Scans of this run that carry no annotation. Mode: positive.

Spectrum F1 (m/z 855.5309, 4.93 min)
Large: 447.244 465.251 855.532. Small: 108.988 355.255 431.281 431.470 448.244 449.248 453.255 454.258 466.251 467.260 468.250 483.254 521.310 577.302 615.354 644.009 753.784 830.134 852.504.

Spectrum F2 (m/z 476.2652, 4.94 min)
Large: 355.263 356.267 432.285 447.244 465.256. Small: 158.962 187.120 227.186 239.173 245.157 254.206 299.204 392.231 411.227 429.230 431.285 432.725 433.286 448.249 449.251 466.262 467.253.

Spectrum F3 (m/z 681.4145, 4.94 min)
Large: 355.262 356.271 373.274 465.252. Small: 167.109 278.902 351.221 410.255 419.269 419.778 431.271 447.234 456.251 466.264 469.248 484.262 501.301 614.898 623.413 633.922 634.880 641.035.

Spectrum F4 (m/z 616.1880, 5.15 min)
Large: 557.167 558.173 616.180. Small: 80.946 120.079 129.104 146.970 173.126 191.084 201.125 280.901 294.883 300.912 318.877 328.944 391.964 430.895 488.176 540.006 543.023 559.161 614.173.

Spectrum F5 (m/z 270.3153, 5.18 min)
Large: 84.963 186.223 254.247. Small: 102.127 105.041 106.089 111.071 159.080 184.204 185.011 187.225 194.952 205.054 216.872.

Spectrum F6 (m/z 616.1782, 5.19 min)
Large: 557.164 558.166 616.177. Small: 136.079 164.916 278.149 294.148 324.855 349.960 354.899 360.799 444.853 498.142 512.808 545.171 555.171 556.166 558.011 558.305 559.160 572.166 614.181.

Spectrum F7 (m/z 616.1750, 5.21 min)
Large: 557.169 558.163 616.180. Small: 128.954 262.923 335.003 340.889 371.973 438.821 449.293 477.967 493.269 498.153 499.156 515.241 540.010 543.151 555.150 559.180 564.416 572.173 614.179.

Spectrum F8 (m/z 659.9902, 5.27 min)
Large: 557.166 616.177 617.176 618.181. Small: 90.975 129.104 200.952 211.125 219.118 227.082 233.103 238.928 296.152 356.864 380.837 388.855 412.863 492.770 558.156 564.760 617.312 636.153.

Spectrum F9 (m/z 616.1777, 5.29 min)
Large: 557.166 616.176. Small: 90.980 182.977 323.972 393.845 393.972 404.850 410.899 428.881 470.098 477.998 494.799 498.144 499.158 528.492 543.164 544.143 558.162 559.167 572.152 614.173.

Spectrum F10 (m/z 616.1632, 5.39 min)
Large: 557.162 558.164. Small: 128.951 158.966 174.955 210.925 280.979 313.085 334.007 351.965 353.959 446.405 498.141 510.172 540.010 544.155 555.172 556.162 559.178 572.142 586.181 614.168.

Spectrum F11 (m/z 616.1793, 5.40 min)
Large: 557.162 616.178. Small: 118.923 231.124 246.917 262.923 300.926 496.161 498.157 512.159 513.128 542.556 543.143 544.166 555.169 556.166 558.167 559.132 559.171 572.148 599.160 614.183.

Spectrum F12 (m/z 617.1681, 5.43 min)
Large: 540.011 557.164 558.171. Small: 226.976 274.936 287.949 352.944 383.992 393.977 413.977 415.974 455.979 476.019 477.991 495.999 498.160 543.149 555.161 556.176 558.017 614.175 615.180.

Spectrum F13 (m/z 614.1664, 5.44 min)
Large: 557.162 558.172. Small: 91.978 107.969 168.935 224.902 274.931 340.882 386.022 393.113 498.152 509.828 528.149 543.168 555.164 556.191 557.241 559.165 570.411 572.151 598.181 601.172.

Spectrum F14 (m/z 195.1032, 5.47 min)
Large: 107.050 135.045 136.048. Small: 91.053 95.049 98.057 108.055 109.053 114.919 134.071 135.078 135.095 138.956 153.069 170.962.

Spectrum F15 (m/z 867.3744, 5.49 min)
Large: 453.170 454.168. Small: 158.963 181.019 210.998 216.922 254.149 273.147 352.888 377.205 417.176 455.175 456.182 460.811 502.847 535.297 573.298 594.746 617.259 658.792 688.853 736.663.

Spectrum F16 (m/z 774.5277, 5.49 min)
Large: 437.193 438.199. Small: 120.079 128.952 129.101 149.016 157.083 164.918 239.145 264.927 302.888 320.863 361.001 368.918 437.245 439.203 492.923 521.140 524.817 608.372 622.620 704.767.

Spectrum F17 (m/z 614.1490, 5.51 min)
Large: 557.162 558.167. Small: 119.083 241.155 277.178 291.030 296.892 316.902 339.011 402.951 437.189 455.252 498.143 513.132 527.153 548.877 555.169 556.159 559.165 572.142 573.148 610.314.

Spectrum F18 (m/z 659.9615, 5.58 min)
Large: 437.199 616.175 617.177. Small: 80.949 90.978 135.082 220.937 262.921 324.898 342.893 388.871 438.191 440.845 473.168 479.878 482.845 487.029 523.022 539.179 557.170 587.027 597.230.

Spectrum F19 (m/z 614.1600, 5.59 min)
Large: 557.164 558.163. Small: 82.945 198.128 238.099 239.113 267.955 437.191 498.153 511.982 513.128 515.150 540.173 555.171 556.175 559.151 559.199 571.170 572.147 573.165 574.156 598.154.

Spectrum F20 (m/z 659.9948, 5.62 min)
Large: 616.174 617.174. Small: 86.098 128.959 135.086 166.963 212.199 300.908 338.909 437.190 454.996 480.766 482.878 524.147 525.137 544.158 557.161 559.161 572.164 618.179 619.148 633.117.

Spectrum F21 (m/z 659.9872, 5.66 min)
Large: 557.171 616.178 617.179. Small: 84.042 90.978 135.081 137.079 183.086 253.921 256.901 298.899 397.054 410.764 420.121 437.182 455.296 498.142 500.239 513.168 520.315 558.149 623.290.

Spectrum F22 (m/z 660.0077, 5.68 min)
Large: 616.175 617.178. Small: 135.081 137.122 209.115 264.934 272.869 276.982 325.899 392.891 455.225 514.850 524.008 527.153 530.770 543.155 552.232 557.179 559.152 586.157 614.146 618.177.

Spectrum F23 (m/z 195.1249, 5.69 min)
Large: 107.049 135.044. Small: 81.036 98.062 99.988 108.054 108.119 121.028 133.066 134.017 134.946 135.157 136.050 146.085 154.075.

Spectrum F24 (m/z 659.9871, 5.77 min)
Large: 558.160 616.176 617.183 618.189. Small: 136.009 145.054 152.058 167.114 173.127 207.007 264.932 390.831 437.191 446.814 453.869 498.157 511.150 545.264 555.164 557.170 586.415 615.155.

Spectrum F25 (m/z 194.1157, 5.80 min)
Large: 107.049 135.045. Small: 79.056 98.062 108.051 109.064 121.099 144.025 163.083 168.978 194.117.

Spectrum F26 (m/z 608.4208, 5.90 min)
Large: 357.280 358.282 449.261. Small: 109.101 149.134 161.133 163.148 181.129 195.142 221.154 243.211 261.187 275.200 339.266 394.267 403.274 412.274 421.282 431.249 450.258 467.269 468.277.

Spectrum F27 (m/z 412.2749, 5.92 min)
Large: 357.279 358.286. Small: 81.072 109.103 147.115 161.136 163.149 177.171 189.163 195.138 215.179 222.159 229.162 230.199 243.212 247.170 275.202 321.257 339.262 359.287 395.223 396.231.

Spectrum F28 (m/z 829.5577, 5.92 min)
Large: 437.194 437.265 438.266. Small: 123.118 184.075 377.236 415.284 416.286 433.291 435.265 436.246 438.201 439.267 440.222 452.252 455.277 456.278 542.348 609.904 758.514 827.547 829.566.

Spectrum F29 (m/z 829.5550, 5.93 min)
Large: 437.195 437.265 438.268. Small: 296.137 415.289 416.289 432.244 433.241 433.294 434.300 435.253 437.465 438.199 438.370 439.270 442.836 451.276 455.274 456.285 681.404 825.563 829.555.

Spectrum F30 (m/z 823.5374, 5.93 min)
Large: 431.248 437.262 449.259 823.537. Small: 81.072 341.228 415.281 416.282 427.714 432.250 437.199 450.243 451.255 467.270 468.280 600.375 609.386 610.393 618.384 627.393 627.888 667.326.

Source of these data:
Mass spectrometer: maXis
Sample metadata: method: polar C18 reverse phase, positive ESI, maXis Q-ToF; run type: medium control; time: 72 h anaerobic incubation; strain: Oribacterium sinus F0268; medium: reinforced clostridial medium with bile salts; extract: methanol
Dataset: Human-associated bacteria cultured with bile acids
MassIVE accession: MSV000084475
